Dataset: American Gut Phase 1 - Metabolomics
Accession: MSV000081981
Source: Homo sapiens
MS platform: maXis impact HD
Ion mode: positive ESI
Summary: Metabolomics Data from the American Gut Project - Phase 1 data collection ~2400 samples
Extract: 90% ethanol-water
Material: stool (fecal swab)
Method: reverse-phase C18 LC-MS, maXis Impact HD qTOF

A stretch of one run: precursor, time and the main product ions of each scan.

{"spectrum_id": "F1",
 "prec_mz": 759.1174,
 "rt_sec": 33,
 "ms2": [[623.0325, 16], [622.0303, 100], [540.0045, 6], [477.9877, 4], [475.9965, 3], [455.9813, 2], [415.9747, 4], [413.9746, 2], [393.9707, 3], [139.0956, 3], [138.0924, 35], [122.0699, 8], [121.0659, 34]]}

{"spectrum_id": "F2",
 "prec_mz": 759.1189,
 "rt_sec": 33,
 "ms2": [[624.0245, 3], [623.0297, 13], [622.0275, 100], [558.0139, 5], [540.0116, 7], [477.9875, 3], [475.9854, 3], [415.9704, 3], [393.9682, 2], [245.9376, 3], [139.0956, 3], [138.0919, 41], [122.0686, 5], [121.0658, 29]]}

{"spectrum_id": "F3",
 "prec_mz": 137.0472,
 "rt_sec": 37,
 "ms2": [[137.0464, 87], [121.0645, 100], [114.9715, 9], [113.0365, 11], [110.0380, 9], [99.0218, 11]]}

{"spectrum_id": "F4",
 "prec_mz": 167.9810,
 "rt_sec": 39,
 "ms2": [[162.0085, 11], [152.1048, 10], [151.0965, 100], [144.9602, 5], [139.9807, 5], [134.0877, 5], [133.0863, 4], [115.9582, 10], [107.0704, 6], [102.9696, 6], [90.0644, 8], [89.0610, 5], [84.9581, 13], [75.0273, 6]]}

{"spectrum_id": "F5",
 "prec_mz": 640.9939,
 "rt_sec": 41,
 "ms2": [[640.9905, 100], [583.0260, 68], [459.8472, 37], [391.0970, 38], [341.9990, 30], [211.9341, 30], [199.0013, 43]]}

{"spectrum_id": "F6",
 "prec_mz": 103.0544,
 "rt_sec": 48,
 "ms2": [[103.0549, 100], [103.0056, 11], [102.1294, 5], [102.0506, 5]]}

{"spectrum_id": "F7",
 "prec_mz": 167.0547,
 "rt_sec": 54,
 "ms2": [[167.0577, 2], [149.0594, 3], [131.0506, 4], [121.0843, 10], [120.0810, 100], [103.0567, 2]]}

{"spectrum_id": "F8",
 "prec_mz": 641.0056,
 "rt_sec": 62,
 "ms2": [[641.0043, 100], [603.8583, 32], [602.0518, 35], [582.0098, 42], [566.5573, 49], [561.9900, 28], [558.6761, 29], [551.9670, 62], [551.7339, 38], [541.9221, 41], [499.0003, 28], [400.4208, 28], [398.0854, 59], [391.8840, 41], [327.2323, 28], [295.0350, 43], [284.9189, 46], [270.0216, 30], [254.9234, 38], [251.3148, 30], [224.9575, 43], [184.0371, 38]]}

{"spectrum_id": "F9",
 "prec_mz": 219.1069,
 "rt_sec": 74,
 "ms2": [[217.0900, 100], [202.1089, 45], [202.0647, 30], [196.9547, 30], [195.9410, 44], [194.9403, 61], [177.0112, 25], [173.1299, 41], [166.0853, 30], [90.0579, 46], [84.0480, 56]]}

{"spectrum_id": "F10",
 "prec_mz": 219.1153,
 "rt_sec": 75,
 "ms2": [[217.1048, 100], [196.9469, 26], [195.9437, 16], [194.9415, 21], [118.9976, 32], [116.0731, 23], [113.0194, 17], [84.9579, 22]]}

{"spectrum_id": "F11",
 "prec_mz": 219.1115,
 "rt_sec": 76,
 "ms2": [[217.1053, 100], [217.0618, 29], [212.9456, 28], [194.9407, 49], [189.0478, 27], [180.9332, 27], [157.9552, 51], [118.9257, 24], [90.0539, 31], [86.9582, 22], [84.9617, 27], [83.0511, 31]]}

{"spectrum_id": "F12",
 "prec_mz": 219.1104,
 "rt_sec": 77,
 "ms2": [[219.1109, 81], [217.1061, 100], [209.0721, 17], [199.0253, 24], [196.9139, 26], [194.9461, 24], [178.9281, 30], [175.0337, 15], [151.0079, 16], [134.9557, 14], [84.9605, 25]]}
